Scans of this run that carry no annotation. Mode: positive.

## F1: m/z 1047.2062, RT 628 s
| m/z | Abund |
| ---: | ---: |
| 87.042 | 6 |
| 101.097 | 2 |
| 117.093 | 3 |
| 157.122 | 4 |
| 233.176 | 3 |
| 344.866 | 2 |
| 389.248 | 2 |
| 399.168 | 3 |
| 505.342 | 3 |
| 621.402 | 3 |
| 795.532 | 4 |
| 829.058 | 2 |
| 853.585 | 3 |
| 969.670 | 3 |
| 994.666 | 3 |
| 1018.710 | 5 |
| 1023.694 | 3 |
| 1024.202 | 7 |
| 1024.702 | 3 |
| 1041.466 | 2 |
| 1042.754 | 4 |
| 1042.959 | 3 |
| 1044.241 | 12 |
| 1044.636 | 4 |
| 1044.743 | 25 |
| 1045.244 | 27 |
| 1045.447 | 2 |
| 1047.213 | 100 |

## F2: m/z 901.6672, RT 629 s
| m/z | Abund |
| ---: | ---: |
| 87.043 | 8 |
| 204.163 | 4 |
| 226.948 | 4 |
| 283.265 | 6 |
| 337.107 | 6 |
| 353.912 | 4 |
| 361.211 | 4 |
| 365.136 | 8 |
| 366.135 | 5 |
| 389.258 | 5 |
| 416.356 | 4 |
| 559.518 | 100 |
| 560.524 | 42 |
| 561.520 | 7 |
| 670.961 | 4 |
| 707.480 | 7 |
| 802.894 | 6 |
| 884.611 | 5 |
| 897.743 | 4 |
| 898.240 | 5 |
| 898.310 | 5 |
| 898.642 | 13 |
| 898.707 | 6 |
| 898.975 | 6 |
| 899.120 | 4 |
| 899.490 | 5 |
| 899.628 | 29 |
| 899.961 | 42 |

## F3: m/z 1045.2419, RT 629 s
| m/z | Abund |
| ---: | ---: |
| 81.029 | 36 |
| 87.042 | 88 |
| 99.079 | 51 |
| 115.073 | 21 |
| 117.093 | 75 |
| 159.142 | 24 |
| 175.132 | 17 |
| 203.131 | 24 |
| 255.154 | 22 |
| 299.146 | 18 |
| 313.203 | 18 |
| 475.282 | 33 |
| 515.325 | 25 |
| 621.413 | 31 |
| 679.463 | 24 |
| 795.533 | 39 |
| 841.929 | 17 |
| 853.581 | 19 |
| 1023.702 | 28 |
| 1024.195 | 67 |
| 1025.209 | 27 |
| 1038.978 | 19 |
| 1041.767 | 31 |
| 1042.228 | 28 |
| 1042.768 | 52 |
| 1043.212 | 19 |
| 1043.703 | 24 |
| 1045.244 | 100 |

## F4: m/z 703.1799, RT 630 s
| m/z | Abund |
| ---: | ---: |
| 81.032 | 22 |
| 87.043 | 47 |
| 99.078 | 28 |
| 117.090 | 27 |
| 186.124 | 22 |
| 233.169 | 18 |
| 255.153 | 13 |
| 313.198 | 23 |
| 325.222 | 27 |
| 365.135 | 100 |
| 366.143 | 14 |
| 380.241 | 16 |
| 389.251 | 16 |
| 409.263 | 20 |
| 438.291 | 22 |
| 447.291 | 24 |
| 505.342 | 24 |
| 554.371 | 16 |
| 621.415 | 15 |
| 679.459 | 16 |
| 699.476 | 42 |
| 699.981 | 41 |
| 700.485 | 31 |

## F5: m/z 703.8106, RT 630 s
| m/z | Abund |
| ---: | ---: |
| 81.030 | 17 |
| 87.041 | 48 |
| 99.078 | 19 |
| 101.095 | 18 |
| 117.090 | 19 |
| 175.133 | 25 |
| 229.143 | 16 |
| 233.170 | 21 |
| 244.163 | 18 |
| 267.179 | 17 |
| 273.188 | 23 |
| 302.208 | 17 |
| 325.218 | 27 |
| 363.906 | 15 |
| 365.136 | 100 |
| 409.271 | 27 |
| 438.288 | 20 |
| 447.296 | 41 |
| 496.325 | 21 |
| 496.829 | 16 |
| 525.862 | 19 |
| 563.379 | 23 |
| 621.418 | 24 |
| 679.461 | 20 |
| 699.981 | 19 |
| 700.484 | 19 |
| 701.398 | 16 |
| 703.812 | 38 |

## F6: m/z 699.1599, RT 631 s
| m/z | Abund |
| ---: | ---: |
| 81.031 | 39 |
| 87.042 | 60 |
| 108.088 | 23 |
| 115.075 | 31 |
| 117.091 | 88 |
| 157.120 | 31 |
| 206.148 | 23 |
| 233.178 | 39 |
| 247.826 | 24 |
| 304.219 | 24 |
| 337.099 | 23 |
| 409.261 | 28 |
| 438.289 | 30 |
| 445.276 | 24 |
| 447.290 | 34 |
| 467.312 | 36 |
| 505.334 | 28 |
| 525.356 | 27 |
| 559.513 | 66 |
| 560.516 | 53 |
| 621.418 | 71 |
| 695.472 | 26 |
| 696.127 | 74 |
| 696.470 | 100 |
| 696.804 | 71 |
| 697.126 | 31 |
| 697.467 | 31 |
| 697.519 | 31 |

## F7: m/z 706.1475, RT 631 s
| m/z | Abund |
| ---: | ---: |
| 81.029 | 4 |
| 87.042 | 5 |
| 99.078 | 3 |
| 101.094 | 2 |
| 115.074 | 2 |
| 117.090 | 6 |
| 175.134 | 2 |
| 186.125 | 3 |
| 215.146 | 3 |
| 233.174 | 3 |
| 244.163 | 2 |
| 267.174 | 4 |
| 325.215 | 3 |
| 331.210 | 2 |
| 365.136 | 19 |
| 366.136 | 3 |
| 409.266 | 2 |
| 438.788 | 2 |
| 447.299 | 2 |
| 467.304 | 3 |
| 554.378 | 2 |
| 563.381 | 3 |
| 621.409 | 2 |
| 679.459 | 3 |
| 703.811 | 7 |
| 704.156 | 6 |
| 704.495 | 10 |
| 706.147 | 100 |

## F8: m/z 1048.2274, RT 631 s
| m/z | Abund |
| ---: | ---: |
| 87.041 | 4 |
| 88.045 | 2 |
| 99.076 | 2 |
| 115.074 | 2 |
| 203.125 | 2 |
| 389.250 | 3 |
| 621.439 | 3 |
| 707.449 | 2 |
| 795.547 | 2 |
| 796.555 | 2 |
| 853.590 | 2 |
| 912.625 | 2 |
| 1023.703 | 4 |
| 1024.210 | 3 |
| 1024.692 | 3 |
| 1044.223 | 9 |
| 1044.732 | 8 |
| 1045.241 | 11 |
| 1045.744 | 15 |
| 1046.104 | 2 |
| 1046.245 | 10 |
| 1046.706 | 55 |
| 1048.228 | 100 |

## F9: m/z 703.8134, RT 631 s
| m/z | Abund |
| ---: | ---: |
| 81.030 | 28 |
| 87.043 | 19 |
| 99.078 | 18 |
| 117.090 | 43 |
| 200.120 | 13 |
| 203.125 | 13 |
| 233.173 | 13 |
| 247.826 | 13 |
| 273.187 | 20 |
| 306.203 | 14 |
| 325.218 | 14 |
| 331.224 | 13 |
| 344.905 | 16 |
| 351.235 | 13 |
| 365.133 | 100 |
| 389.253 | 19 |
| 437.283 | 16 |
| 438.291 | 15 |
| 467.305 | 26 |
| 496.331 | 26 |
| 554.874 | 13 |
| 563.373 | 20 |
| 621.415 | 24 |
| 680.467 | 13 |
| 701.472 | 14 |
| 703.820 | 18 |

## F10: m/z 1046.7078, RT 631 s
| m/z | Abund |
| ---: | ---: |
| 87.042 | 9 |
| 115.074 | 3 |
| 117.088 | 9 |
| 145.083 | 3 |
| 175.134 | 3 |
| 200.118 | 4 |
| 206.143 | 3 |
| 563.377 | 3 |
| 621.418 | 9 |
| 622.440 | 4 |
| 679.465 | 4 |
| 680.458 | 5 |
| 737.503 | 4 |
| 795.538 | 5 |
| 853.576 | 6 |
| 911.620 | 3 |
| 969.680 | 5 |
| 994.570 | 4 |
| 1023.698 | 6 |
| 1024.228 | 5 |
| 1024.701 | 5 |
| 1028.305 | 3 |
| 1042.767 | 4 |
| 1043.262 | 3 |
| 1043.805 | 4 |
| 1044.226 | 30 |
| 1044.724 | 20 |
| 1046.704 | 100 |

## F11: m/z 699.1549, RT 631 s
| m/z | Abund |
| ---: | ---: |
| 81.031 | 86 |
| 87.043 | 90 |
| 99.079 | 77 |
| 117.090 | 100 |
| 175.133 | 86 |
| 229.143 | 50 |
| 247.824 | 65 |
| 267.175 | 55 |
| 313.197 | 67 |
| 371.241 | 48 |
| 380.747 | 46 |
| 389.253 | 73 |
| 409.263 | 90 |
| 438.284 | 51 |
| 447.295 | 85 |
| 467.309 | 76 |
| 505.336 | 64 |
| 525.346 | 88 |
| 559.517 | 58 |
| 560.523 | 47 |
| 563.375 | 65 |
| 583.388 | 48 |
| 621.416 | 51 |
| 695.975 | 66 |
| 696.130 | 51 |
| 696.472 | 85 |
| 696.796 | 76 |
| 697.141 | 68 |

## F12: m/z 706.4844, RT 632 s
| m/z | Abund |
| ---: | ---: |
| 81.029 | 2 |
| 87.042 | 4 |
| 99.079 | 2 |
| 117.090 | 3 |
| 175.129 | 2 |
| 186.122 | 2 |
| 233.172 | 2 |
| 247.831 | 2 |
| 267.176 | 2 |
| 305.872 | 3 |
| 306.208 | 2 |
| 325.219 | 3 |
| 365.134 | 12 |
| 366.138 | 4 |
| 383.259 | 2 |
| 409.261 | 2 |
| 438.284 | 3 |
| 447.291 | 2 |
| 496.326 | 2 |
| 505.333 | 2 |
| 621.419 | 2 |
| 679.457 | 2 |
| 699.482 | 2 |
| 703.825 | 2 |
| 704.150 | 5 |
| 704.495 | 8 |
| 704.831 | 8 |
| 706.484 | 100 |

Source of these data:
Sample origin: Homo sapiens
MS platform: maXis
Material: feces
Study: Danone fermentation study
Accession: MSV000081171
